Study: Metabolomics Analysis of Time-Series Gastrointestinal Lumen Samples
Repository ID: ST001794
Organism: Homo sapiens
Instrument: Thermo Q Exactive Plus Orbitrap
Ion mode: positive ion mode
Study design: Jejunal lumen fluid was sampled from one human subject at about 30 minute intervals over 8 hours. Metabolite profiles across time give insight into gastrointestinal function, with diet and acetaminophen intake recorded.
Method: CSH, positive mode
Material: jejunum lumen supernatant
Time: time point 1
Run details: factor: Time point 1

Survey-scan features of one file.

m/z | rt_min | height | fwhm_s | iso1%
227.2073 | 3.95 | 7.7e4 | 5 | -
434.0183 | 3.95 | 7.5e4 | 17 | -
196.1201 | 3.96 | 1.0e5 | 14 | -
124.0874 | 3.97 | 9.9e4 | 8 | -
187.1268 | 3.97 | 7.8e4 | 10 | -
225.1968 | 3.98 | 1.4e5 | 8 | -
198.1788 | 3.98 | 1.3e5 | 4 | -
214.0644 | 3.98 | 1.1e5 | 3 | -
158.0199 | 3.98 | 1.1e5 | 23 | -
442.3025 | 3.99 | 2.9e5 | 11 | -
198.1965 | 3.99 | 1.3e5 | 6 | -
598.8499 | 3.99 | 1.3e5 | 5 | -
217.0988 | 3.99 | 8.7e4 | 7 | -
214.1129 | 4.00 | 1.3e5 | 5 | -
196.2192 | 4.00 | 9.7e4 | 9 | -
462.8748 | 4.00 | 7.9e4 | 3 | -
602.8618 | 4.00 | 7.7e4 | 4 | -
962.6757 | 4.02 | 2.9e5 | 3 | 64
456.4427 | 4.02 | 9.2e4 | 2 | -
214.0300 | 4.03 | 4.5e5 | 5 | -
433.3669 | 4.03 | 1.0e5 | 3 | -
214.1280 | 4.03 | 7.8e4 | 3 | -
264.9294 | 4.03 | 7.4e4 | 11 | -
214.1163 | 4.04 | 1.2e5 | 6 | -
196.1598 | 4.04 | 1.6e5 | 26 | -
159.0271 | 4.04 | 1.2e5 | 5 | -
210.0590 | 4.05 | 1.1e5 | 9 | -
367.3778 | 4.06 | 9.0e4 | 5 | -
198.2365 | 4.06 | 8.1e4 | 3 | -
156.1389 | 4.06 | 7.9e4 | 3 | -
195.1865 | 4.06 | 7.7e4 | 10 | -
196.1565 | 4.07 | 8.9e4 | 5 | -
465.3582 | 4.07 | 8.8e4 | 3 | -
214.0538 | 4.07 | 8.8e4 | 4 | -
378.2992 | 4.07 | 8.0e4 | 9 | -
433.3330 | 4.07 | 7.5e4 | 4 | -
489.4795 | 4.08 | 4.4e5 | 3 | 37
211.1942 | 4.08 | 1.1e5 | 10 | -
456.8580 | 4.08 | 1.0e5 | 6 | -
342.8698 | 4.08 | 8.3e4 | 6 | -
